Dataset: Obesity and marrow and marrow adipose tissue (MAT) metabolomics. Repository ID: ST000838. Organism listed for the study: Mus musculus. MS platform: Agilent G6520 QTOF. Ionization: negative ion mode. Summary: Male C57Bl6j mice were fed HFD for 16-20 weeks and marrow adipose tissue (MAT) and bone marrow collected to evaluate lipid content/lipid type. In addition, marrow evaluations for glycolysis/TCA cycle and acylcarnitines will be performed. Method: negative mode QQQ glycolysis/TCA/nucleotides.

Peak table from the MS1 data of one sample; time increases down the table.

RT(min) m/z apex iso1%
32.40 513.293 8.6e2 -
32.42 341.036 1.2e3 -
32.42 388.131 1.0e3 -
32.42 331.099 9.4e2 -
32.42 586.348 8.9e2 -
32.47 276.935 1.3e3 -
32.47 260.922 9.3e2 -
32.47 517.281 8.8e2 -
32.49 195.035 9.5e2 -
32.52 270.905 1.1e3 -
32.54 208.073 1.3e3 -
32.54 177.042 1.2e3 -
32.54 250.041 1.0e3 -
32.54 195.907 9.3e2 -
32.54 293.179 8.2e2 -
32.55 297.155 8.7e2 -
32.55 462.270 7.9e2 -
32.57 209.065 1.1e3 -
32.57 293.896 9.6e2 -
32.57 291.102 8.4e2 -
32.58 341.033 1.3e3 -
32.60 280.986 1.1e3 -
32.60 285.102 1.0e3 -
32.60 241.219 9.0e2 -
32.63 347.091 1.3e3 -
32.65 259.926 9.0e2 -
32.65 446.243 8.8e2 -
32.67 253.020 1.2e3 -
32.67 463.269 9.4e2 -
32.67 281.249 8.4e2 -
32.67 365.033 7.6e2 -
32.72 297.031 9.4e2 -
32.72 171.139 9.2e2 -
32.72 331.923 8.4e2 -
32.73 309.101 8.1e2 -
32.75 403.000 1.2e3 -
32.75 235.925 8.5e2 -
32.75 294.894 7.9e2 -
32.75 318.067 7.8e2 -
32.75 502.264 7.6e2 -
32.77 119.019 1.2e3 -
32.77 488.278 9.4e2 -
32.78 503.279 1.3e3 -
32.80 263.057 1.0e3 -
32.80 372.138 8.3e2 -
32.83 250.047 9.6e2 -
32.85 389.124 9.9e2 -
32.85 346.881 9.5e2 -
32.85 313.913 9.3e2 -
32.85 389.019 8.7e2 -
32.85 394.981 8.0e2 -
32.87 195.035 1.1e3 -
32.88 259.924 1.1e3 -
32.88 623.324 9.9e2 -
32.88 253.015 9.7e2 -
32.88 529.291 9.6e2 -
32.88 338.899 9.5e2 -
32.88 171.139 8.2e2 -
32.92 470.255 9.4e2 -
32.93 330.978 1.6e3 -
32.93 326.023 1.0e3 -
32.93 317.095 7.8e2 -
32.97 331.103 9.7e2 -
32.98 136.934 9.3e2 -
33.00 260.920 8.2e2 -
33.03 250.981 1.1e3 -
33.03 263.063 1.1e3 -
33.05 515.282 1.0e3 -
33.05 293.894 1.0e3 -
33.07 517.275 7.6e2 -
33.08 390.132 7.3e2 -
33.10 316.067 1.2e3 -
33.10 193.056 1.0e3 -
33.12 257.928 1.5e3 -
33.12 365.029 8.6e2 -
33.12 235.925 7.6e2 -
33.13 255.824 8.9e2 -
33.15 198.957 1.5e3 -
33.15 329.096 1.3e3 -
33.15 326.026 1.1e3 -
33.15 309.105 1.0e3 -
33.17 304.066 1.0e3 -
33.17 275.109 9.2e2 -
33.18 250.042 1.2e3 -
33.20 265.151 9.9e2 -
33.20 331.099 9.3e2 -
33.21 171.140 7.9e2 -
33.23 335.906 1.5e3 -
33.23 177.043 1.2e3 -
33.23 325.184 1.1e3 -
33.23 276.054 1.1e3 -
33.23 502.257 1.0e3 -
33.23 389.127 8.7e2 -
33.23 317.097 8.0e2 -
33.25 288.072 1.3e3 -
33.25 350.863 8.2e2 -
33.26 623.329 9.8e2 -
33.26 297.033 9.6e2 -
33.30 199.807 1.3e3 -
33.31 502.264 7.6e2 -
